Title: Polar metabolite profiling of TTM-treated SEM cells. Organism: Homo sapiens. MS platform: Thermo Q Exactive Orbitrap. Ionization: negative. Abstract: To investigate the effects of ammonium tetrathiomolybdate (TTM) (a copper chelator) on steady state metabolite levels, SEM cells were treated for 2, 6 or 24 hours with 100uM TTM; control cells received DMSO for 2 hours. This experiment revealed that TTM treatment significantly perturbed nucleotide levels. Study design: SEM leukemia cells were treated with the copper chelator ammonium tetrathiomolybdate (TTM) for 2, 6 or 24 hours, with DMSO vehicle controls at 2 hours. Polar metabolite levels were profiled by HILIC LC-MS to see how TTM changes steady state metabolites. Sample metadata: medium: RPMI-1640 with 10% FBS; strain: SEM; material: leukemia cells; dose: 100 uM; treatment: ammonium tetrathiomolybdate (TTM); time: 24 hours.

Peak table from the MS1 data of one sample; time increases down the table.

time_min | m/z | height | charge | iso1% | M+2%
6.36 | 129.092 | 1.0e6 | - | - | -
6.36 | 100.040 | 4.9e5 | - | - | -
6.38 | 157.123 | 2.0e6 | - | - | -
6.38 | 179.056 | 5.3e5 | - | - | -
6.38 | 175.009 | 4.6e5 | - | - | -
6.40 | 143.107 | 1.4e6 | - | - | -
6.40 | 171.139 | 7.5e5 | - | - | -
6.40 | 145.014 | 7.0e5 | - | - | -
6.40 | 240.062 | 3.9e5 | - | - | -
6.42 | 394.915 | 1.0e6 | - | - | -
6.42 | 108.003 | 3.2e5 | - | - | -
6.44 | 568.981 | 2.4e6 | - | - | -
6.44 | 689.026 | 1.6e6 | - | - | -
6.44 | 659.013 | 1.3e6 | - | - | -
6.44 | 101.060 | 1.2e6 | - | - | -
6.44 | 334.046 | 1.2e6 | - | - | -
6.44 | 73.029 | 7.0e5 | - | - | -
6.44 | 369.013 | 5.9e5 | - | - | -
6.44 | 345.026 | 5.5e5 | - | - | -
6.44 | 129.055 | 5.2e5 | - | - | -
6.44 | 88.988 | 4.7e5 | - | - | -
6.44 | 156.995 | 3.8e5 | - | - | -
6.46 | 217.020 | 8.0e5 | - | - | -
6.46 | 246.023 | 4.7e5 | - | - | -
6.48 | 201.113 | 2.7e5 | - | - | -
6.50 | 119.034 | 2.6e6 | - | - | -
6.50 | 106.041 | 1.5e6 | - | - | -
6.50 | 123.008 | 5.0e5 | - | - | -
6.52 | 537.008 | 1.2e6 | - | - | -
6.52 | 257.030 | 6.5e5 | - | - | -
6.52 | 834.902 | 6.3e5 | - | - | -
6.52 | 327.056 | 6.1e5 | - | - | -
6.52 | 169.014 | 3.7e5 | - | - | -
6.52 | 122.032 | 3.4e5 | - | - | -
6.54 | 403.088 | 6.3e5 | - | - | -
6.54 | 292.010 | 6.0e5 | - | - | -
6.54 | 185.045 | 4.4e5 | - | - | -
6.54 | 435.094 | 3.7e5 | - | - | -
6.56 | 435.058 | 2.9e6 | 1 | 17 | -
6.56 | 155.009 | 1.7e6 | - | - | -
6.56 | 290.056 | 1.3e6 | - | - | -
6.56 | 434.062 | 9.2e5 | - | - | -
6.56 | 206.066 | 8.1e5 | - | - | -
6.56 | 373.058 | 4.5e5 | - | - | -
6.56 | 301.037 | 4.3e5 | - | - | -
6.56 | 389.053 | 4.2e5 | - | - | -
6.56 | 319.003 | 3.7e5 | - | - | -
6.56 | 184.061 | 3.6e5 | - | - | -
6.56 | 178.043 | 3.6e5 | - | - | -
6.56 | 72.993 | 3.6e5 | - | - | -
6.56 | 136.040 | 3.5e5 | - | - | -
6.56 | 660.016 | 3.4e5 | - | - | -
6.56 | 334.057 | 3.0e5 | - | - | -
6.56 | 321.046 | 2.8e5 | - | - | -
6.58 | 301.056 | 3.3e6 | - | - | -
6.58 | 120.999 | 2.1e6 | - | - | -
6.58 | 215.056 | 1.6e6 | - | - | -
6.58 | 761.969 | 7.3e5 | - | - | -
6.58 | 507.079 | 6.6e5 | - | - | -
6.58 | 306.054 | 6.2e5 | - | - | -
6.58 | 364.056 | 6.1e5 | - | - | -
6.58 | 403.068 | 5.9e5 | - | - | -
6.58 | 316.039 | 5.7e5 | - | - | -
6.58 | 83.014 | 5.4e5 | - | - | -
6.58 | 333.063 | 5.2e5 | - | - | -
6.58 | 276.072 | 4.8e5 | - | - | -
6.58 | 114.019 | 4.7e5 | - | - | -
6.58 | 394.757 | 4.5e5 | - | - | -
6.58 | 143.071 | 4.5e5 | - | - | -
6.58 | 219.014 | 4.1e5 | - | - | -
6.58 | 131.009 | 4.0e5 | - | - | -
6.58 | 285.024 | 3.9e5 | - | - | -
6.58 | 378.084 | 3.2e5 | - | - | -
6.58 | 153.030 | 3.0e5 | - | - | -
6.58 | 226.035 | 2.7e5 | - | - | -
6.60 | 219.050 | 1.9e6 | - | - | -
6.60 | 241.020 | 1.5e6 | - | - | -
6.60 | 313.056 | 1.5e6 | - | - | -
6.60 | 259.045 | 1.4e6 | - | - | -
6.60 | 261.042 | 1.2e6 | - | - | -
6.60 | 127.003 | 1.1e6 | - | - | -
6.60 | 320.066 | 9.3e5 | - | - | -
6.60 | 203.056 | 7.4e5 | - | - | -
6.60 | 175.061 | 6.8e5 | - | - | -
6.60 | 333.046 | 6.8e5 | - | - | -
6.60 | 240.051 | 6.5e5 | - | - | -
6.60 | 255.062 | 5.4e5 | - | - | -
6.60 | 315.072 | 4.8e5 | - | - | -
6.60 | 449.074 | 4.7e5 | - | - | -
6.60 | 782.947 | 4.4e5 | - | - | -
6.60 | 262.064 | 3.8e5 | - | - | -
6.60 | 91.249 | 2.7e5 | - | - | -
6.60 | 164.035 | 2.7e5 | - | - | -
6.61 | 165.996 | 2.1e6 | - | - | -
6.61 | 205.035 | 2.0e6 | - | - | -
6.61 | 465.068 | 1.9e6 | 1 | 19 | -
6.61 | 108.045 | 1.9e6 | - | - | -
6.61 | 329.051 | 1.6e6 | - | - | -
6.61 | 391.069 | 1.6e6 | - | - | -
6.61 | 273.061 | 1.5e6 | - | - | -
6.61 | 463.089 | 9.7e5 | - | - | -
6.61 | 167.004 | 9.7e5 | - | - | -
6.61 | 421.078 | 9.6e5 | - | - | -
6.61 | 433.079 | 9.2e5 | - | - | -
6.61 | 367.051 | 8.4e5 | - | - | -
6.61 | 305.068 | 6.6e5 | - | - | -
6.61 | 242.066 | 5.3e5 | - | - | -
6.61 | 378.970 | 5.1e5 | - | - | -
6.61 | 284.077 | 5.0e5 | - | - | -
6.61 | 359.079 | 5.0e5 | - | - | -
6.61 | 363.074 | 4.5e5 | - | - | -
6.61 | 277.073 | 4.5e5 | - | - | -
6.61 | 464.072 | 4.1e5 | - | - | -
6.61 | 378.072 | 4.0e5 | - | - | -
6.61 | 495.079 | 3.9e5 | - | - | -
6.61 | 407.082 | 3.7e5 | - | - | -
6.61 | 244.046 | 3.6e5 | - | - | -
6.61 | 332.062 | 3.6e5 | - | - | -
6.61 | 312.072 | 3.5e5 | - | - | -
6.61 | 166.051 | 3.4e5 | - | - | -
6.61 | 126.019 | 3.1e5 | - | - | -
6.61 | 123.014 | 2.9e5 | - | - | -
6.61 | 238.035 | 2.9e5 | - | - | -
6.63 | 230.010 | 2.8e6 | 1 | 20 | -
6.63 | 146.046 | 2.6e6 | - | - | -
6.63 | 247.062 | 2.4e6 | - | - | -
6.63 | 139.999 | 2.1e6 | - | - | -
6.63 | 379.069 | 1.4e6 | - | - | -
6.63 | 228.051 | 1.3e6 | - | - | -
6.63 | 291.035 | 1.3e6 | - | - | -
6.63 | 335.078 | 1.1e6 | - | - | -
6.63 | 150.001 | 1.1e6 | - | - | -
6.63 | 245.030 | 1.0e6 | - | - | -
6.63 | 217.052 | 9.9e5 | - | - | -
6.63 | 409.079 | 9.7e5 | - | - | -
6.63 | 395.062 | 9.4e5 | - | - | -
6.63 | 246.066 | 6.5e5 | - | - | -
6.63 | 183.041 | 6.4e5 | - | - | -
6.63 | 537.089 | 6.1e5 | - | - | -
6.63 | 390.073 | 5.9e5 | - | - | -
6.63 | 381.084 | 5.4e5 | - | - | -
6.63 | 316.067 | 5.2e5 | - | - | -
6.63 | 122.024 | 4.9e5 | - | - | -
6.63 | 116.035 | 4.8e5 | - | - | -
6.63 | 151.040 | 4.6e5 | - | - | -
6.63 | 144.030 | 4.5e5 | - | - | -
6.63 | 224.056 | 4.3e5 | - | - | -
6.63 | 302.059 | 4.3e5 | - | - | -
6.63 | 415.087 | 3.3e5 | - | - | -
6.63 | 421.062 | 2.9e5 | - | - | -
6.63 | 447.058 | 2.6e5 | - | - | -
6.65 | 121.029 | 2.9e6 | - | - | -
6.65 | 303.071 | 1.5e6 | - | - | -
6.65 | 120.038 | 8.6e5 | - | - | -
6.65 | 124.988 | 7.6e5 | - | - | -
6.65 | 197.030 | 7.5e5 | - | - | -
6.65 | 141.030 | 6.5e5 | - | - | -
6.65 | 166.014 | 5.8e5 | - | - | -
6.65 | 178.992 | 5.6e5 | - | - | -
6.65 | 389.011 | 5.4e5 | - | - | -
6.65 | 127.040 | 4.6e5 | - | - | -
6.65 | 345.063 | 4.5e5 | - | - | -
6.65 | 233.066 | 4.2e5 | - | - | -
6.65 | 184.961 | 3.6e5 | - | - | -
6.65 | 283.045 | 3.4e5 | - | - | -
6.65 | 493.099 | 3.4e5 | - | - | -
6.65 | 220.082 | 3.2e5 | - | - | -
6.65 | 341.050 | 2.8e5 | - | - | -
6.67 | 162.040 | 3.4e6 | - | - | -
6.67 | 289.037 | 1.3e6 | - | - | -
6.67 | 271.045 | 1.2e6 | - | - | -
6.67 | 168.030 | 8.4e5 | - | - | -
6.67 | 187.041 | 7.9e5 | - | - | -
6.67 | 102.019 | 6.2e5 | - | - | -
6.67 | 375.056 | 5.7e5 | - | - | -
6.67 | 509.094 | 3.6e5 | - | - | -
6.67 | 408.095 | 2.8e5 | - | - | -
6.67 | 272.040 | 2.7e5 | - | - | -
6.69 | 204.051 | 9.0e5 | - | - | -
6.69 | 139.003 | 7.0e5 | - | - | -
6.69 | 183.029 | 6.9e5 | - | - | -
6.69 | 243.050 | 6.6e5 | - | - | -
6.69 | 95.014 | 5.6e5 | - | - | -
6.69 | 245.066 | 5.0e5 | - | - | -
6.69 | 357.046 | 4.5e5 | - | - | -
6.69 | 270.061 | 4.3e5 | - | - | -
6.69 | 167.035 | 3.8e5 | - | - | -
6.69 | 445.098 | 3.0e5 | - | - | -
6.69 | 236.049 | 2.6e5 | - | - | -
6.71 | 203.036 | 3.4e6 | - | - | -
6.71 | 187.024 | 3.3e6 | - | - | -
6.71 | 237.061 | 1.8e6 | - | - | -
6.71 | 249.061 | 1.3e6 | - | - | -
6.71 | 198.040 | 1.3e6 | - | - | -
6.71 | 377.072 | 1.1e6 | - | - | -
6.71 | 202.040 | 9.0e5 | - | - | -
6.71 | 479.084 | 8.5e5 | - | - | -
6.71 | 419.083 | 7.7e5 | - | - | -
6.71 | 397.025 | 7.5e5 | - | - | -
6.71 | 426.954 | 7.1e5 | - | - | -
